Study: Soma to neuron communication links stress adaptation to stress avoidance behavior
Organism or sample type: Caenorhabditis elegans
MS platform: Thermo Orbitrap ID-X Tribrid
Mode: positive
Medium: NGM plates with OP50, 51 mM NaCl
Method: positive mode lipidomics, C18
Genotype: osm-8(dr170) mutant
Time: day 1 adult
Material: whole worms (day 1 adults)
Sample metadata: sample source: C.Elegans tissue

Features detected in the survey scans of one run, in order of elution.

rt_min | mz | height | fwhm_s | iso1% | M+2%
5.26 | 562.358 | 1.0e5 | 327 | - | -
5.29 | 815.562 | 6.2e5 | 24 | - | -
5.29 | 360.202 | 2.3e5 | 639 | - | -
5.29 | 784.513 | 1.2e5 | 12 | - | -
5.31 | 866.554 | 2.4e5 | 11 | 52 | -
5.31 | 438.356 | 2.0e5 | 6 | - | -
5.31 | 384.347 | 9.5e4 | 52 | - | -
5.34 | 412.378 | 7.2e5 | 6 | 25 | -
5.34 | 772.513 | 2.7e5 | 9 | - | -
5.34 | 941.270 | 1.0e5 | 8 | - | -
5.34 | 850.559 | 1.0e5 | 15 | - | -
5.36 | 368.425 | 3.1e5 | 12 | - | -
5.36 | 359.316 | 2.4e5 | 6 | - | -
5.36 | 425.305 | 1.9e5 | 6 | - | -
5.36 | 381.297 | 1.7e5 | 6 | - | -
5.36 | 474.342 | 1.2e5 | 146 | - | -
5.36 | 463.301 | 1.1e5 | 9 | - | -
5.36 | 515.246 | 9.2e4 | 26 | - | -
5.39 | 819.523 | 2.1e5 | 9 | - | -
5.39 | 458.275 | 1.2e5 | 312 | - | -
5.41 | 767.828 | 2.0e5 | 6 | - | -
5.41 | 433.335 | 1.2e5 | 61 | - | -
5.44 | 767.493 | 3.8e5 | 9 | - | -
5.44 | 794.533 | 2.1e5 | 14 | 44 | -
5.44 | 782.533 | 1.9e5 | 27 | 64 | -
5.44 | 746.497 | 1.7e5 | 18 | - | -
5.44 | 826.559 | 1.7e5 | 14 | 54 | -
5.44 | 575.872 | 1.5e5 | 9 | - | -
5.44 | 407.247 | 1.4e5 | 281 | - | -
5.44 | 372.202 | 9.6e4 | 119 | - | -
5.46 | 1065.160 | 7.3e5 | 6 | 98 | -
5.46 | 710.443 | 4.3e5 | 6 | 113 | -
5.46 | 492.405 | 2.9e5 | 65 | - | -
5.46 | 464.373 | 2.7e5 | 53 | 28 | -
5.46 | 450.358 | 1.8e5 | 58 | - | -
5.46 | 533.084 | 1.7e5 | 6 | - | -
5.46 | 374.290 | 1.3e5 | 344 | - | -
5.49 | 379.282 | 8.8e5 | 8 | 26 | -
5.49 | 402.358 | 6.5e5 | 8 | 27 | -
5.49 | 796.549 | 3.1e5 | 43 | 44 | -
5.49 | 588.447 | 2.8e5 | 9 | - | -
5.49 | 830.591 | 2.2e5 | 18 | 64 | -
5.49 | 593.402 | 1.6e5 | 8 | - | -
5.49 | 533.334 | 1.2e5 | 8 | - | -
5.49 | 762.528 | 1.0e5 | 8 | - | -
5.51 | 820.548 | 6.7e5 | 12 | 58 | -
5.51 | 838.559 | 6.5e5 | 11 | 54 | -
5.51 | 798.507 | 3.0e5 | 6 | 57 | -
5.51 | 846.585 | 2.5e5 | 18 | 53 | -
5.51 | 773.516 | 1.1e5 | 33 | - | -
5.54 | 786.507 | 9.5e4 | 8 | - | -
5.56 | 456.405 | 8.7e4 | 11 | - | -
5.59 | 832.512 | 7.8e5 | 6 | 51 | -
5.59 | 837.467 | 1.6e5 | 6 | - | -
5.59 | 532.311 | 1.2e5 | 325 | - | -
5.59 | 854.554 | 1.0e5 | 12 | - | -
5.59 | 825.545 | 9.5e4 | 24 | - | -
5.61 | 259.190 | 5.4e5 | 8 | - | -
5.61 | 786.564 | 2.9e5 | 11 | - | -
5.61 | 388.342 | 2.6e5 | 9 | - | -
5.61 | 458.420 | 2.4e5 | 9 | - | -
5.64 | 393.298 | 8.5e5 | 9 | 24 | -
5.64 | 818.523 | 2.7e5 | 8 | 97 | -
5.64 | 702.213 | 1.5e5 | 9 | 63 | -
5.64 | 356.243 | 1.1e5 | 275 | - | -
5.64 | 414.358 | 1.1e5 | 14 | - | -
5.64 | 820.024 | 9.2e4 | 9 | - | -
5.67 | 370.331 | 4.5e5 | 8 | - | -
5.69 | 850.541 | 1.5e5 | 6 | 85 | -
5.69 | 416.228 | 1.2e5 | 179 | - | -
5.69 | 488.358 | 9.9e4 | 62 | - | -
5.69 | 831.594 | 9.8e4 | 12 | - | -
5.72 | 733.949 | 4.3e5 | 8 | 75 | -
5.72 | 758.533 | 1.9e5 | 26 | 54 | -
5.72 | 1466.891 | 1.7e5 | 11 | 82 | 67
5.72 | 370.259 | 1.1e5 | 280 | - | -
5.72 | 269.138 | 1.1e5 | 53 | - | -
5.74 | 784.548 | 7.8e5 | 9 | 51 | -
5.74 | 524.371 | 5.4e5 | 8 | - | -
5.74 | 774.507 | 5.4e5 | 11 | 43 | -
5.74 | 756.517 | 1.1e5 | 6 | - | -
5.74 | 796.512 | 9.2e4 | 12 | - | -
5.77 | 418.280 | 2.8e5 | 344 | - | -
5.77 | 780.517 | 1.6e5 | 9 | - | -
5.77 | 575.305 | 1.0e5 | 9 | - | -
5.77 | 276.144 | 9.9e4 | 164 | - | -
5.77 | 620.363 | 9.0e4 | 6 | - | -
5.79 | 338.342 | 5.8e5 | 11 | 24 | -
5.79 | 354.373 | 3.9e5 | 6 | - | -
5.79 | 840.575 | 2.3e5 | 15 | 72 | -
5.79 | 518.296 | 1.1e5 | 195 | - | -
5.79 | 578.353 | 1.1e5 | 306 | - | -
5.79 | 778.501 | 1.1e5 | 9 | - | -
5.79 | 458.311 | 1.0e5 | 322 | - | -
5.82 | 828.575 | 5.2e5 | 9 | 52 | -
5.82 | 679.562 | 5.1e5 | 6 | 48 | -
5.82 | 390.285 | 1.6e5 | 167 | - | -
5.82 | 827.562 | 1.2e5 | 20 | - | -
5.84 | 518.376 | 6.4e5 | 9 | 36 | -
5.84 | 574.439 | 2.9e5 | 6 | - | -
5.84 | 808.548 | 2.6e5 | 12 | 53 | -
5.84 | 760.512 | 2.3e5 | 11 | - | -
5.84 | 772.548 | 2.1e5 | 30 | 40 | -
5.84 | 538.322 | 1.2e5 | 233 | - | -
5.84 | 346.259 | 1.0e5 | 284 | - | -
5.84 | 322.222 | 9.7e4 | 64 | - | -
5.87 | 560.423 | 7.3e5 | 8 | 41 | -
5.87 | 531.371 | 2.1e5 | 6 | - | -
5.87 | 490.345 | 1.8e5 | 6 | - | -
5.87 | 495.300 | 1.2e5 | 9 | - | -
5.89 | 790.559 | 1.5e5 | 21 | - | -
5.89 | 464.322 | 1.2e5 | 228 | - | -
5.89 | 917.599 | 1.1e5 | 30 | 157 | -
5.89 | 433.299 | 8.9e4 | 64 | - | -
5.92 | 804.575 | 2.7e5 | 18 | 56 | -
5.92 | 808.512 | 2.3e5 | 6 | - | -
5.92 | 688.953 | 1.5e5 | 15 | - | -
5.92 | 407.350 | 1.5e5 | 6 | - | -
5.94 | 430.425 | 2.7e5 | 6 | - | -
5.94 | 1291.824 | 2.7e5 | 9 | - | -
5.94 | 646.416 | 2.1e5 | 9 | 61 | -
5.94 | 646.667 | 2.1e5 | 24 | - | -
5.94 | 862.557 | 1.1e5 | 12 | - | -
5.94 | 688.703 | 1.1e5 | 33 | - | -
5.94 | 1376.398 | 1.0e5 | 9 | - | -
5.97 | 861.886 | 3.4e5 | 9 | - | -
5.97 | 861.217 | 2.0e5 | 11 | - | -
5.97 | 646.165 | 1.5e5 | 29 | - | -
5.99 | 812.522 | 8.1e5 | 8 | 47 | 22
5.99 | 800.579 | 2.9e5 | 14 | 50 | -
5.99 | 489.313 | 2.4e5 | 6 | - | -
5.99 | 576.418 | 2.3e5 | 8 | - | -
6.02 | 804.469 | 2.6e5 | 8 | - | -
6.02 | 806.466 | 2.0e5 | 6 | - | -
6.05 | 828.575 | 5.1e5 | 9 | 50 | -
6.05 | 788.580 | 2.0e5 | 11 | - | -
6.05 | 427.251 | 1.9e5 | 8 | - | -
6.05 | 370.368 | 1.1e5 | 12 | - | -
6.05 | 465.289 | 9.9e4 | 35 | - | -
6.07 | 476.329 | 5.7e5 | 8 | - | -
6.07 | 459.302 | 4.3e5 | 8 | - | -
6.07 | 504.361 | 4.2e5 | 8 | - | -
6.07 | 546.407 | 3.8e5 | 8 | - | -
6.07 | 785.552 | 2.6e5 | 20 | - | -
6.07 | 517.356 | 1.4e5 | 6 | - | -
6.07 | 314.196 | 1.3e5 | 281 | - | -
6.07 | 776.543 | 1.3e5 | 11 | - | -
6.07 | 274.201 | 1.2e5 | 338 | - | -
6.07 | 481.285 | 1.0e5 | 6 | - | -
6.07 | 546.327 | 8.8e4 | 40 | - | -
6.10 | 822.504 | 3.9e5 | 8 | 48 | -
6.10 | 786.529 | 9.4e4 | 21 | - | -
6.12 | 834.528 | 1.8e5 | 9 | - | -
6.12 | 426.394 | 9.5e4 | 14 | - | -
6.15 | 798.564 | 8.3e5 | 11 | 50 | -
6.17 | 520.311 | 1.7e5 | 134 | - | -
6.20 | 750.506 | 3.5e5 | 12 | 63 | -
6.20 | 861.217 | 2.7e5 | 8 | 142 | -
6.20 | 344.207 | 2.4e5 | 351 | - | -
6.20 | 327.141 | 1.7e5 | 88 | - | -
6.22 | 346.222 | 6.0e5 | 503 | - | -
6.22 | 392.264 | 3.9e5 | 341 | - | -
6.22 | 368.228 | 2.0e5 | 140 | - | -
6.22 | 1291.323 | 1.8e5 | 8 | 155 | -
6.22 | 492.316 | 1.5e5 | 307 | - | -
6.22 | 518.332 | 1.4e5 | 296 | - | -
6.22 | 382.243 | 1.3e5 | 76 | - | -
6.22 | 350.254 | 1.2e5 | 290 | - | -
6.22 | 512.306 | 1.1e5 | 155 | - | -
6.22 | 295.151 | 1.0e5 | 109 | - | -
6.22 | 496.312 | 1.0e5 | 131 | - | -
6.22 | 324.202 | 9.9e4 | 64 | - | -
6.22 | 444.332 | 9.6e4 | 382 | - | -
6.22 | 557.293 | 9.2e4 | 82 | - | -
6.22 | 844.547 | 9.1e4 | 14 | - | -
6.25 | 306.191 | 4.4e5 | 298 | - | -
6.25 | 822.564 | 4.0e5 | 12 | 56 | -
6.25 | 352.233 | 3.9e5 | 289 | - | -
6.25 | 1206.749 | 3.7e5 | 8 | 153 | -
6.25 | 804.835 | 2.6e5 | 9 | 131 | -
6.25 | 290.196 | 2.5e5 | 401 | - | -
6.25 | 787.568 | 1.9e5 | 21 | - | -
6.25 | 377.228 | 1.8e5 | 14 | - | -
6.25 | 474.269 | 1.5e5 | 103 | - | -
6.25 | 369.152 | 1.4e5 | 11 | - | -
6.25 | 439.194 | 1.2e5 | 8 | - | -
6.25 | 489.230 | 1.1e5 | 21 | - | -
6.25 | 360.274 | 1.1e5 | 96 | - | -
6.25 | 501.267 | 1.1e5 | 32 | - | -
6.25 | 403.244 | 1.0e5 | 26 | - | -
6.25 | 389.228 | 1.0e5 | 18 | - | -
6.25 | 467.260 | 1.0e5 | 20 | - | -
6.25 | 417.259 | 1.0e5 | 61 | - | -
6.25 | 515.246 | 1.0e5 | 38 | - | -
6.25 | 395.167 | 1.0e5 | 38 | - | -
6.25 | 552.338 | 9.9e4 | 221 | - | -
6.25 | 437.258 | 9.7e4 | 105 | - | -
6.25 | 313.201 | 9.6e4 | 478 | - | -
6.25 | 375.213 | 9.4e4 | 23 | - | -
6.25 | 453.209 | 9.1e4 | 81 | - | -
